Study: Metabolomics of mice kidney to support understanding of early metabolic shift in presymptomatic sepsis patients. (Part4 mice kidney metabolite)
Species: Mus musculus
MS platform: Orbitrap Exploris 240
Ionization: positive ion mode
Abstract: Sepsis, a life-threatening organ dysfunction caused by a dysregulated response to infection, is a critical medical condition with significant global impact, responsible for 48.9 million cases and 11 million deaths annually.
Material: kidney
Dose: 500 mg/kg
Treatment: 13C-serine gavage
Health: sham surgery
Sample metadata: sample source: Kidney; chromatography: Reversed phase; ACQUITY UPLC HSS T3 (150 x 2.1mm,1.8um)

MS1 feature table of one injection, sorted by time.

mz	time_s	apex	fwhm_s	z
278.117	357	7.6e5	3	-
300.099	357	5.5e5	3	-
428.287	357	2.5e5	3	2
253.152	357	2.0e5	3	-
527.367	357	1.2e5	3	-
313.122	357	9.8e4	3	-
288.192	358	3.4e5	3	-
361.198	358	3.2e5	3	-
344.228	358	3.0e5	3	-
419.227	358	1.8e5	3	-
310.174	358	1.5e5	3	-
199.144	358	1.4e5	3	-
136.062	358	1.1e5	4	-
336.203	359	6.2e5	3	-
246.145	359	2.7e5	3	-
268.127	359	2.1e5	3	-
351.693	359	2.0e5	3	-
331.198	359	1.6e5	3	-
353.180	359	1.1e5	4	-
429.242	359	1.1e6	3	3
261.144	359	1.1e6	3	1
165.112	359	2.0e5	3	-
335.188	359	2.0e5	3	-
183.149	359	1.8e5	3	-
542.043	359	1.7e5	2	-
671.055	359	1.6e5	3	3
601.335	359	1.1e5	4	-
542.293	359	1.1e5	3	-
332.218	359	9.8e4	5	-
256.175	360	8.7e5	3	-
133.086	360	6.3e5	3	-
255.132	360	4.2e5	3	-
241.095	360	2.0e5	3	-
261.131	360	1.9e5	3	-
658.676	360	1.8e5	3	-
254.094	360	1.6e5	3	-
519.783	360	1.4e5	3	2
215.139	360	1.3e5	3	-
541.792	360	9.5e4	3	-
274.212	361	3.7e5	2	-
251.106	361	2.1e5	3	-
362.759	361	2.0e5	3	2
177.112	361	1.9e5	3	-
364.755	361	1.6e5	3	-
359.229	361	1.3e5	2	-
475.264	361	5.0e5	3	2
219.134	361	3.8e5	3	-
267.134	361	3.3e5	3	-
375.767	361	2.1e5	3	2
317.179	361	1.7e5	3	3
178.134	361	1.6e5	3	-
229.118	361	1.4e5	3	-
538.810	361	1.4e5	3	2
326.169	361	1.2e5	5	-
201.123	361	1.1e5	5	-
354.706	361	1.1e5	3	-
304.187	361	1.1e5	7	-
423.222	361	9.6e4	6	-
351.243	362	4.2e5	4	3
526.361	362	4.1e5	4	2
423.258	362	3.5e5	3	2
296.158	362	2.5e5	3	-
302.207	362	2.0e5	3	-
171.113	362	1.1e5	3	-
263.684	362	9.3e4	3	-
274.176	363	9.0e5	3	1
313.186	363	3.7e5	4	-
314.160	363	3.2e5	3	-
346.186	363	1.5e5	3	-
142.159	363	1.4e5	3	-
433.914	363	1.4e5	3	3
581.870	363	1.2e5	3	-
208.133	363	1.2e5	7	-
373.245	363	1.0e5	3	-
302.166	363	2.8e5	3	-
292.133	363	2.7e5	3	-
421.219	363	2.4e5	2	-
257.093	363	2.2e5	3	-
292.201	363	2.2e5	3	-
330.212	363	1.4e5	4	-
306.179	363	1.3e5	3	-
586.772	364	4.6e5	3	2
260.160	364	3.9e5	3	-
822.736	364	2.9e5	3	3
242.150	364	1.5e5	3	-
347.145	364	1.5e5	3	-
456.767	364	1.2e5	3	2
469.277	365	6.0e5	3	1
244.154	365	4.6e5	3	-
803.728	365	2.5e5	3	3
617.555	365	2.2e5	3	-
606.877	365	2.0e5	3	2
617.303	365	1.3e5	3	2
280.129	365	1.1e6	3	1
500.259	365	1.1e6	3	2
492.262	365	3.4e5	3	2
574.831	365	1.7e5	3	2
434.780	365	1.5e5	3	-
350.217	366	5.8e5	3	2
349.697	366	1.5e5	3	-
328.160	366	1.4e5	3	-
584.304	366	1.3e5	3	-
204.123	366	1.1e5	5	-
386.719	366	1.0e5	3	2
294.145	367	7.7e5	3	-
213.160	367	4.1e5	3	-
586.339	367	3.8e5	3	2
388.254	367	3.1e5	3	-
296.195	367	3.1e5	3	-
223.117	367	2.5e5	17	-
354.200	367	2.1e5	3	-
700.692	367	1.5e5	4	3
359.265	367	1.3e5	3	-
277.118	367	1.3e5	2	-
314.207	367	1.1e5	4	-
185.165	367	1.0e5	5	-
135.102	367	4.0e5	7	-
222.149	367	3.8e5	3	-
113.096	367	3.2e5	5	-
676.358	367	2.9e5	3	-
117.091	367	2.8e5	7	-
189.112	367	2.8e5	3	-
158.118	367	2.5e5	5	-
229.105	367	2.4e5	3	-
157.083	367	2.3e5	7	-
276.181	367	1.6e5	3	-
446.305	367	9.3e4	7	-
145.086	367	9.1e4	5	-
235.111	368	9.9e5	3	1
225.121	368	8.9e5	5	1
290.171	368	4.8e5	3	-
502.290	368	4.7e5	3	2
348.177	368	4.6e5	3	-
223.108	368	3.8e5	3	-
83.049	368	3.6e5	3	-
313.186	368	3.2e5	3	-
393.221	368	2.8e5	3	2
158.081	368	2.0e5	3	-
177.112	368	1.5e5	4	-
507.309	368	1.3e5	3	-
203.139	369	1.1e6	3	-
556.830	369	4.9e5	3	2
314.181	369	4.9e5	3	-
297.154	369	3.9e5	3	-
132.102	369	2.9e5	5	-
401.251	369	2.0e5	3	-
276.134	369	1.5e5	4	-
199.058	369	9.0e5	6	1
227.079	369	7.6e5	3	-
146.060	369	5.7e5	3	-
640.839	369	4.6e5	3	-
474.293	369	3.7e5	3	-
305.022	369	2.8e5	3	-
508.276	369	2.7e5	3	-
262.119	369	2.0e5	3	-
352.187	369	1.9e5	3	-
699.065	369	1.8e5	3	3
622.332	369	1.7e5	3	-
585.292	369	1.7e5	3	-
602.333	369	1.6e5	3	-
295.165	370	8.0e5	3	1
527.780	370	6.7e5	3	2
387.272	370	5.9e5	3	-
368.229	370	5.3e5	3	-
417.235	370	4.0e5	3	2
253.152	370	3.8e5	3	-
130.086	370	2.9e5	4	-
644.336	370	2.9e5	3	-
387.296	370	1.8e5	3	-
373.245	370	1.8e5	4	-
282.170	370	1.7e5	5	-
241.658	370	1.7e5	2	-
283.129	370	1.6e5	3	-
251.137	370	1.5e5	4	-
671.351	370	1.5e5	3	-
179.128	370	1.4e5	4	-
667.951	370	1.2e5	7	2
334.479	370	9.1e4	5	-
269.147	371	4.9e5	3	-
621.058	371	3.9e5	3	-
827.408	371	3.3e5	3	3
336.179	371	2.6e5	3	2
620.807	371	2.6e5	3	2
445.636	371	2.5e5	6	3
312.153	371	2.1e5	3	-
415.748	371	2.0e5	3	-
134.081	371	1.5e5	4	-
129.055	371	1.4e5	5	-
169.047	371	1.2e5	3	-
70.065	371	1.2e5	3	-
143.070	371	1.1e5	4	-
111.044	371	1.0e5	3	-
177.076	371	9.3e4	3	-
209.138	371	3.8e5	3	-
192.069	371	2.7e5	3	-
144.065	371	2.2e5	4	-
497.233	371	1.8e5	2	-
433.790	371	9.2e4	4	-
166.086	372	9.0e5	3	-
289.116	372	8.6e5	3	-
421.764	372	5.8e5	3	2
259.105	372	4.0e5	3	-
401.203	372	2.2e5	3	-
249.123	372	2.0e5	3	-
382.227	372	2.0e5	3	2
326.169	372	1.6e5	3	-
120.081	372	1.3e5	4	-
282.142	372	1.2e5	3	-
214.107	372	1.1e5	5	-
820.770	372	9.1e4	4	-
473.761	373	9.4e5	3	2
265.122	373	3.1e5	3	-
171.115	373	2.5e5	3	-
243.134	373	2.5e5	3	-
168.099	373	1.9e5	3	-
261.144	373	1.7e5	3	-
109.101	373	1.4e5	3	-
593.345	373	1.2e5	3	3
185.115	373	1.1e5	3	-
304.187	373	9.0e4	5	-
316.176	373	6.9e5	3	-
233.150	373	6.5e5	3	-
472.240	373	4.0e5	3	-
359.240	373	2.9e5	3	-
115.075	373	2.8e5	4	-
374.238	373	2.5e5	5	-
371.229	373	2.3e5	3	-
83.049	373	2.2e5	3	-
515.580	373	2.0e5	3	3
357.212	373	1.8e5	4	-
772.866	373	1.7e5	3	2
621.766	373	1.7e5	3	2
160.097	373	1.2e5	3	-
173.081	373	1.0e5	5	-
69.070	373	1.0e5	11	-
509.793	374	5.3e5	3	2
389.239	374	1.9e5	3	-
432.280	374	1.8e5	3	-
308.197	374	1.6e5	3	-
73.065	374	1.6e5	4	-
360.202	374	1.6e5	3	-
632.858	374	9.1e4	3	-
147.076	375	3.8e5	3	-
288.155	375	2.8e5	3	-
451.267	375	2.4e5	3	-
500.356	375	2.4e5	3	-
387.297	375	2.1e5	3	-
310.137	375	1.9e5	3	-
324.155	375	1.6e5	3	-
607.865	375	1.4e5	3	-
415.261	375	1.3e5	3	-
346.137	375	1.3e5	3	-
580.807	375	6.7e5	3	2
277.118	375	5.8e5	3	-
295.129	375	5.8e5	3	-
372.186	375	3.0e5	3	-
314.207	375	2.9e5	3	-
410.200	375	2.1e5	3	-
614.797	375	1.9e5	3	-
454.570	375	1.1e5	3	3
523.293	376	8.7e5	3	2
296.158	376	6.4e5	3	-
274.176	376	4.3e5	3	-
185.128	376	2.9e5	3	-
363.243	376	2.4e5	3	2
366.166	376	1.7e5	3	-
187.144	376	1.6e5	3	-
255.111	376	1.6e5	3	-
422.222	376	1.4e5	3	-
170.117	376	9.2e4	5	-
209.138	377	3.8e5	3	-
520.252	377	2.8e5	3	3
318.184	377	1.7e5	3	-
508.272	377	1.3e5	3	-
297.145	377	9.5e4	3	-
263.139	377	7.9e5	2	-
281.113	377	4.7e5	3	-
216.123	377	3.5e5	3	-
553.277	377	1.5e5	3	3
500.585	378	8.7e5	3	3
293.150	378	7.3e5	3	1
275.160	378	4.1e5	3	-
750.374	378	3.5e5	3	2
330.212	378	2.1e5	3	-
577.291	378	1.9e5	3	-
606.322	378	1.5e5	3	-
520.964	379	9.4e5	3	3
358.207	379	6.9e5	3	-
302.208	379	5.7e5	3	-
294.861	379	5.5e5	3	3
227.175	379	3.6e5	5	-
160.097	379	3.6e5	3	-
76.039	379	2.7e5	3	-
324.190	379	2.6e5	3	-
509.298	379	2.5e5	2	-
371.193	379	2.3e5	3	-
527.355	379	2.1e5	3	-
780.941	379	2.0e5	3	-
341.181	379	1.6e5	3	-
481.941	379	1.3e5	3	3
558.094	379	1.1e5	3	-
85.065	379	1.1e5	8	-
182.079	379	1.1e5	4	-
267.134	379	7.8e5	3	-
72.081	379	6.3e5	3	-
308.161	379	5.8e5	3	-
467.562	379	4.5e5	3	3
330.143	379	3.3e5	2	-
490.910	379	3.2e5	3	3
213.160	379	2.9e5	3	-
132.102	379	2.8e5	3	-
331.095	379	2.7e5	3	-
743.455	379	2.6e5	3	3
169.086	379	2.5e5	5	-
289.116	379	2.4e5	2	-
104.071	379	2.0e5	3	-
592.842	379	2.0e5	3	-
409.208	379	1.7e5	3	-
701.340	379	1.7e5	2	-
109.065	379	1.1e5	7	-
540.029	379	9.7e4	8	3
380.218	380	9.6e5	3	1
183.102	380	3.7e5	5	1
295.165	380	3.4e5	3	-
381.729	380	3.2e5	3	2
460.313	380	2.8e5	3	-
300.192	380	2.8e5	4	-
601.854	380	2.3e5	3	2
199.144	380	2.0e5	4	-
264.181	380	1.7e5	3	-
751.381	380	1.6e5	5	-
659.611	380	1.6e5	4	-
267.144	380	1.2e5	3	-
204.123	380	1.1e5	3	-
388.233	380	1.0e5	3	-
259.105	381	1.0e6	3	-
120.081	381	4.9e5	3	-
278.186	381	4.6e5	3	2
318.191	381	2.5e5	3	-
360.202	381	1.9e5	3	-
558.282	381	1.7e5	4	-
387.272	381	1.4e5	3	-
694.904	381	9.1e4	3	-
546.268	381	4.2e5	3	2
418.265	381	2.6e5	3	-
292.129	381	2.2e5	3	-
480.769	381	2.0e5	3	-
172.133	381	2.0e5	4	-
458.309	381	9.7e4	3	-
158.096	381	9.1e4	62	-
503.325	382	6.0e5	3	1
593.317	382	5.9e5	3	2
627.836	382	5.3e5	3	2
299.700	382	4.7e5	3	-
563.851	382	3.7e5	3	2
252.166	382	3.6e5	3	2
598.393	382	3.5e5	3	-
627.590	382	3.1e5	3	-
467.734	382	2.8e5	4	2
590.334	382	2.7e5	3	3
418.891	382	2.7e5	3	3
441.264	382	1.5e5	3	-
726.895	382	1.4e5	3	2
452.255	382	1.3e5	3	-
821.444	382	1.1e5	3	-
561.958	382	9.9e4	3	3
265.155	383	8.5e5	3	-
534.788	383	5.0e5	3	2
261.127	383	4.5e5	3	-
492.288	383	4.4e5	3	2
486.244	383	3.4e5	3	2
565.306	383	3.1e5	3	3
507.267	383	2.7e5	3	2
691.353	383	2.3e5	3	-
522.291	383	2.1e5	3	3
570.859	383	1.9e5	3	2
416.228	383	1.8e5	3	-
373.245	383	1.7e5	3	-
395.227	383	1.5e5	4	-
780.063	383	1.4e5	4	-
780.397	383	9.6e4	3	-
476.239	383	4.8e5	3	-
475.988	383	4.7e5	3	2
253.164	383	4.7e5	3	-
333.156	383	3.1e5	3	-
188.152	383	3.0e5	3	-
416.213	383	2.7e5	3	-
505.257	383	2.0e5	3	3
102.091	383	1.8e5	9	-
513.825	383	1.6e5	3	-
192.105	383	1.4e5	3	-
366.202	383	1.3e5	5	-
537.256	383	1.2e5	3	3
283.213	383	1.1e5	3	-
950.969	383	1.1e5	3	2
235.111	383	9.1e4	3	-
419.775	384	2.6e5	3	2
295.129	384	2.0e5	2	-
318.203	384	1.2e5	3	-
610.971	384	9.7e4	3	-
